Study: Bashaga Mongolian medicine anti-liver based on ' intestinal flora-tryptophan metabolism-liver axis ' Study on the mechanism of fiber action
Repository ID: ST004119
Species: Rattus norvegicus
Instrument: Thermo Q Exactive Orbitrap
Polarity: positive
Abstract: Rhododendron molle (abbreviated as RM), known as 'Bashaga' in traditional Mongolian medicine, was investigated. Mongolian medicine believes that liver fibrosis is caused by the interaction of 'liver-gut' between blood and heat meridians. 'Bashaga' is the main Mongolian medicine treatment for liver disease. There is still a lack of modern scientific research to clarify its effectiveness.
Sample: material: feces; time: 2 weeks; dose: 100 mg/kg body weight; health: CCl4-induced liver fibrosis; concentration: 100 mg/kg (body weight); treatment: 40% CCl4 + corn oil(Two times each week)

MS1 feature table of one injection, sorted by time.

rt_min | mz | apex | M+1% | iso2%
11.46 | 685.460 | 3.8e5 | - | -
11.46 | 200.219 | 2.7e5 | - | -
11.46 | 142.991 | 2.3e5 | - | -
11.46 | 285.258 | 2.1e5 | - | -
11.49 | 677.478 | 1.4e6 | - | -
11.49 | 663.447 | 8.9e5 | - | -
11.49 | 309.242 | 8.1e5 | - | -
11.49 | 291.268 | 6.9e5 | - | -
11.49 | 382.331 | 6.8e5 | - | -
11.49 | 457.365 | 6.6e5 | - | -
11.49 | 277.216 | 6.1e5 | - | -
11.49 | 247.166 | 2.4e5 | - | -
11.49 | 200.313 | 1.7e5 | - | -
11.53 | 621.898 | 1.7e6 | - | -
11.53 | 641.434 | 1.5e6 | - | -
11.53 | 930.635 | 1.3e6 | - | -
11.53 | 130.154 | 7.4e5 | - | -
11.53 | 644.416 | 6.6e5 | - | -
11.53 | 367.336 | 4.0e5 | - | -
11.53 | 475.340 | 3.5e5 | - | -
11.53 | 464.388 | 3.1e5 | - | -
11.53 | 566.880 | 2.9e5 | - | -
11.56 | 476.409 | 1.7e6 | 34 | -
11.56 | 886.608 | 1.5e6 | - | -
11.56 | 589.427 | 1.5e6 | - | -
11.56 | 602.363 | 8.7e5 | 92 | -
11.56 | 399.398 | 7.3e5 | - | -
11.56 | 688.550 | 5.4e5 | - | -
11.56 | 504.440 | 4.4e5 | - | -
11.56 | 459.383 | 3.1e5 | - | -
11.56 | 417.244 | 2.7e5 | - | -
11.56 | 299.146 | 2.3e5 | - | -
11.60 | 483.308 | 2.2e6 | - | -
11.60 | 842.582 | 1.5e6 | - | -
11.60 | 798.556 | 1.5e6 | - | -
11.60 | 580.350 | 1.3e6 | 50 | -
11.60 | 545.402 | 1.0e6 | - | -
11.60 | 847.537 | 9.7e5 | - | -
11.60 | 661.406 | 7.3e5 | 43 | -
11.60 | 296.294 | 5.7e5 | - | -
11.60 | 461.324 | 3.4e5 | - | -
11.63 | 445.331 | 1.8e6 | - | -
11.63 | 371.101 | 1.4e6 | - | -
11.63 | 452.394 | 1.4e6 | 28 | -
11.63 | 558.337 | 1.4e6 | - | -
11.63 | 501.375 | 1.3e6 | - | -
11.63 | 457.350 | 1.1e6 | - | -
11.63 | 554.176 | 9.1e5 | - | -
11.63 | 643.454 | 8.7e5 | - | -
11.63 | 485.324 | 6.4e5 | - | -
11.63 | 427.320 | 3.2e5 | - | -
11.63 | 658.399 | 3.1e5 | - | -
11.63 | 573.317 | 2.0e5 | - | -
11.67 | 177.164 | 2.3e6 | - | -
11.67 | 203.179 | 2.0e6 | - | -
11.67 | 511.833 | 1.9e6 | 72 | -
11.67 | 193.159 | 1.8e6 | - | -
11.67 | 509.356 | 1.7e6 | - | -
11.67 | 229.195 | 1.7e6 | - | -
11.67 | 315.268 | 1.6e6 | - | -
11.67 | 175.148 | 1.4e6 | - | -
11.67 | 431.352 | 1.3e6 | 32 | -
11.67 | 191.179 | 1.3e6 | - | -
11.67 | 233.190 | 1.3e6 | - | -
11.67 | 536.324 | 1.1e6 | - | -
11.67 | 257.226 | 1.1e6 | - | -
11.67 | 247.205 | 1.1e6 | - | -
11.67 | 629.474 | 1.0e6 | 39 | -
11.67 | 629.417 | 1.0e6 | - | -
11.67 | 215.179 | 9.6e5 | - | -
11.67 | 245.226 | 9.3e5 | - | -
11.67 | 219.174 | 9.2e5 | - | -
11.67 | 201.164 | 8.8e5 | - | -
11.67 | 133.101 | 8.6e5 | - | -
11.67 | 413.323 | 8.3e5 | - | -
11.67 | 297.257 | 8.2e5 | - | -
11.67 | 163.148 | 7.4e5 | - | -
11.67 | 161.132 | 7.1e5 | - | -
11.67 | 261.221 | 6.8e5 | - | -
11.67 | 417.336 | 6.7e5 | - | -
11.67 | 110.522 | 6.6e5 | - | -
11.67 | 109.102 | 6.5e5 | - | -
11.67 | 231.211 | 6.4e5 | - | -
11.67 | 205.195 | 6.0e5 | - | -
11.67 | 703.451 | 5.9e5 | - | -
11.67 | 147.117 | 5.7e5 | - | -
11.67 | 243.211 | 5.3e5 | - | -
11.67 | 599.463 | 4.9e5 | - | -
11.67 | 207.174 | 4.9e5 | - | -
11.67 | 121.101 | 4.5e5 | - | -
11.67 | 698.498 | 4.3e5 | - | -
11.67 | 228.196 | 4.0e5 | - | -
11.67 | 119.086 | 3.9e5 | - | -
11.67 | 442.301 | 3.8e5 | - | -
11.67 | 619.526 | 3.7e5 | - | -
11.67 | 497.323 | 3.1e5 | - | -
11.67 | 426.233 | 2.0e5 | - | -
11.70 | 613.443 | 2.0e6 | 45 | -
11.70 | 400.378 | 7.4e5 | - | -
11.70 | 577.410 | 6.0e5 | 51 | -
